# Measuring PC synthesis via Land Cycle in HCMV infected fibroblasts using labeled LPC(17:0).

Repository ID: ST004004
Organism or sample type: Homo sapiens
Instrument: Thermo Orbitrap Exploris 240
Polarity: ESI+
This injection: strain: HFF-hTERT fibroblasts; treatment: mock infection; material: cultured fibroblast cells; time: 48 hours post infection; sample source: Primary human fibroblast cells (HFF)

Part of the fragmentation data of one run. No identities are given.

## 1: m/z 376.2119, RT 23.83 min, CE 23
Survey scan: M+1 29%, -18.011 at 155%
76.997 12
101.053 16
149.161 13
154.012 16
202.077 100
232.753 14
278.165 15

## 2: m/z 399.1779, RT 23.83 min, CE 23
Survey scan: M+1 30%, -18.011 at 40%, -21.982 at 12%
87.006 2
133.006 2
142.812 2
202.078 12
228.967 2
399.178 100

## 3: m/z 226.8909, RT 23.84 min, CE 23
60.030 16
70.897 19
74.007 17
119.921 18
121.836 17
202.078 100

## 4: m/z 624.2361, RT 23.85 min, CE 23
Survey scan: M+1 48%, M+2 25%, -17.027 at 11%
170.879 15
202.078 100
321.687 16
416.389 16
505.915 15

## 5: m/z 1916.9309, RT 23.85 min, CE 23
182.821 16
202.078 100
212.336 15
228.972 18
357.292 15
468.711 16

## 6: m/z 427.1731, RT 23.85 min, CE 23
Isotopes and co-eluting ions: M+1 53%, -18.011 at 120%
88.978 15
202.078 100
334.322 15
413.688 15
427.173 65

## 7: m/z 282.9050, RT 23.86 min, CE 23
51.031 100
64.003 87
64.884 91
103.098 94

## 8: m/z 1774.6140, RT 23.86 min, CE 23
154.029 74
334.009 87
336.347 76
1361.147 100
1699.010 86
1745.931 87
1759.401 78

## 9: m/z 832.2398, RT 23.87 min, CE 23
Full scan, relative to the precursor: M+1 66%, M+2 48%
95.920 8
107.967 8
112.882 8
116.083 7
226.064 8
228.230 8
239.095 19
255.994 8
281.053 11
299.063 23
355.070 100
359.028 11
384.685 8
429.088 11
503.109 14

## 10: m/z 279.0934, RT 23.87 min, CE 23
138.911 7
147.996 6
187.072 5
222.874 6
228.960 8
228.973 6
279.093 100

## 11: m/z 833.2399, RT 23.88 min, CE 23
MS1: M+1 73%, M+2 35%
107.967 61
131.932 51
139.145 52
202.089 100
228.967 52
355.070 83
357.068 80
373.075 51
509.237 48
658.784 51

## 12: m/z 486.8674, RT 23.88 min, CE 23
138.170 91
168.131 95
193.177 100
283.913 96
363.878 92

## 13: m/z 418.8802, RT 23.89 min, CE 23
68.920 85
145.061 100
243.194 85
244.885 82
288.158 100

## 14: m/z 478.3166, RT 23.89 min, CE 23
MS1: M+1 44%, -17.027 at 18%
54.920 86
80.898 86
85.927 86
89.912 91
103.025 100
307.682 94

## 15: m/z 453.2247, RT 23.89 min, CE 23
52.955 41
77.951 42
107.953 39
124.905 38
129.975 42
228.967 97
453.224 100

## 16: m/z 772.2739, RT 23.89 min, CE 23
187.883 55
202.089 100
313.045 45
333.703 56
348.888 44
351.054 44
374.885 50
465.908 59
487.565 56
599.557 52
708.142 63

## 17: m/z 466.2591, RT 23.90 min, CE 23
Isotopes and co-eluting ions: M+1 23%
182.891 90
204.170 91
228.970 99
429.771 100

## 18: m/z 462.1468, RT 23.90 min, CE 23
90.119 91
131.826 90
152.017 86
162.066 100
228.970 97
262.894 87
459.092 95

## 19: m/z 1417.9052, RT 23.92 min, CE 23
162.830 27
228.958 43
228.973 100
514.746 33
546.050 29
720.894 31
754.304 32
1070.049 30
1183.484 33
1207.585 27
1305.834 35

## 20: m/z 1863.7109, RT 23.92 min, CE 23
165.600 26
169.724 22
199.610 26
228.968 100
249.708 25
262.041 23
336.294 26
402.232 23
415.878 27
416.523 26
462.840 22
1370.609 25
1707.187 30

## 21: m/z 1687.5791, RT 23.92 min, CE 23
236.534 96
270.959 86
356.381 80
393.107 79
1014.902 94
1354.638 100
1381.660 97

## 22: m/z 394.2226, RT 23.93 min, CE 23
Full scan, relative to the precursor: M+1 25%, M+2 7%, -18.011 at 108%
120.007 89
121.025 91
158.872 86
179.017 91
220.097 91
272.212 99
279.059 100
319.313 92

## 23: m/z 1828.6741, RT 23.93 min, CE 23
155.129 66
201.388 62
202.089 98
235.349 68
290.381 57
395.683 76
653.107 63
749.550 63
1288.557 100
1450.235 64
1617.003 78

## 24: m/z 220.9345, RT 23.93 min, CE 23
53.029 15
76.894 15
90.977 100
116.069 16
128.001 15
175.112 16
193.122 19

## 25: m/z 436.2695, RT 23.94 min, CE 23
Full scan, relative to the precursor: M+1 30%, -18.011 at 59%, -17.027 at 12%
83.098 83
107.003 100
165.086 97
272.828 92
398.342 91

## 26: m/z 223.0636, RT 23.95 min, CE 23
81.008 17
85.942 18
223.064 100

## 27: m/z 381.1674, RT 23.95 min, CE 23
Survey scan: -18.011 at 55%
61.995 6
84.907 6
182.902 7
381.168 100

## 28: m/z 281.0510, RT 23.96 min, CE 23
53.049 42
58.163 37
83.958 41
89.440 35
91.509 44
107.775 41
112.207 39
134.507 44
190.268 53
205.660 38
213.691 39
218.570 38
281.052 100

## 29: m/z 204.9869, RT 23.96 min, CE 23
50.942 15
84.960 21
88.978 14
204.987 100

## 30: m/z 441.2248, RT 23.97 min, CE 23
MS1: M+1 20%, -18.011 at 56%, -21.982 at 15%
54.036 3
208.981 3
249.746 3
435.854 3
441.224 100

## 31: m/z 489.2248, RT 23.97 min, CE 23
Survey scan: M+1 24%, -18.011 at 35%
61.923 5
64.023 5
202.090 9
256.745 6
369.452 6
445.986 6
489.225 100

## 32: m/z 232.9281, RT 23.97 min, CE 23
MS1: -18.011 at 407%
58.040 18
62.035 17
71.994 19
88.978 25
202.090 38
228.966 100

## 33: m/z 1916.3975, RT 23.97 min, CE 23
157.190 99
173.321 92
402.074 100
962.536 87
1031.228 92
1746.273 95

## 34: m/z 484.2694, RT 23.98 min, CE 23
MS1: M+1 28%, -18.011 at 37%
52.054 32
93.036 30
133.069 34
156.033 30
233.248 27
460.808 29
484.275 100

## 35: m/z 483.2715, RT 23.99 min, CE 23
66.085 9
223.753 9
266.105 11
284.875 8
322.233 9
483.272 100

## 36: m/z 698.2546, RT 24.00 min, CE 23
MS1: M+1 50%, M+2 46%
73.880 27
73.971 30
228.960 100
228.975 46
295.104 37
302.841 27
322.846 29
480.233 32

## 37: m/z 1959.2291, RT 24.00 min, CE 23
167.176 43
191.731 48
202.125 44
203.795 44
228.958 89
228.973 100
263.492 40
377.585 43
452.958 43
729.867 45
1259.751 57
1291.574 61
1326.340 49
1563.406 54
1695.662 42

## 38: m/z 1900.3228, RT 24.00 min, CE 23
166.263 58
202.089 100
247.978 60
252.475 70
602.022 62
605.423 56
785.767 65
1531.229 63
1758.917 56
1806.112 63
1893.403 68

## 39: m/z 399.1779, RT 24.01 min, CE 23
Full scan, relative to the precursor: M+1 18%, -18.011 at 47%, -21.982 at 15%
79.098 2
115.840 2
162.894 2
202.066 4
228.964 3
373.190 2
399.177 100

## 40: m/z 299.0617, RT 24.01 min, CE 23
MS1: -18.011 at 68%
93.015 54
202.090 91
208.113 54
225.128 100
228.963 81
243.108 61

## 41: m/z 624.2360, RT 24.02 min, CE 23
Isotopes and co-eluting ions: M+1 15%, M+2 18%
85.873 97
225.864 82
229.805 93
276.130 86
280.056 85
339.357 100

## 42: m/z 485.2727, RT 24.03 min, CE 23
71.908 52
159.876 57
202.089 100
228.965 93
254.902 51
311.019 59
391.808 61
446.479 64
452.373 64
460.993 55

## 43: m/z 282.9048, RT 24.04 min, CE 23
71.038 83
99.096 94
200.850 100
205.816 86
275.161 100
279.893 96

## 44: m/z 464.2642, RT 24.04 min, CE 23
56.921 92
87.920 82
88.978 100
100.059 82
120.980 93
141.868 86

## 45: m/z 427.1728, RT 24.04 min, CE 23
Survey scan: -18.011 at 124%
55.049 16
75.945 19
110.019 19
129.009 17
160.009 18
160.987 18
202.090 32
233.079 17
419.891 19
427.171 100

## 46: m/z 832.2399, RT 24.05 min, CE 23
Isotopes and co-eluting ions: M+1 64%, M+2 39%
100.119 9
159.945 8
202.089 14
221.085 13
239.095 12
281.051 13
299.061 20
331.768 8
346.654 8
355.070 100
359.028 13
415.037 18
429.090 12
503.109 12
657.187 9

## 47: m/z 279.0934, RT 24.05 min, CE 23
65.927 6
170.920 5
228.958 8
228.971 11
279.093 100

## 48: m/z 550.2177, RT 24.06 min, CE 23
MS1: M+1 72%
202.089 100
209.302 67
232.289 81
263.450 68

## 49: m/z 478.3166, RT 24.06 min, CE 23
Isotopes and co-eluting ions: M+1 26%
136.014 100
138.066 83
144.899 88
220.111 91
372.331 89

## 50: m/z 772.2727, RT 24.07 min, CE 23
130.086 21
142.903 20
228.970 100
363.084 22
436.745 19
542.273 22
764.444 21

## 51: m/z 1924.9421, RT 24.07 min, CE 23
186.470 22
202.078 100
212.651 21
228.170 21
258.752 20
267.000 20
315.783 20
451.958 22
568.526 21
674.879 21
868.206 21
912.972 22
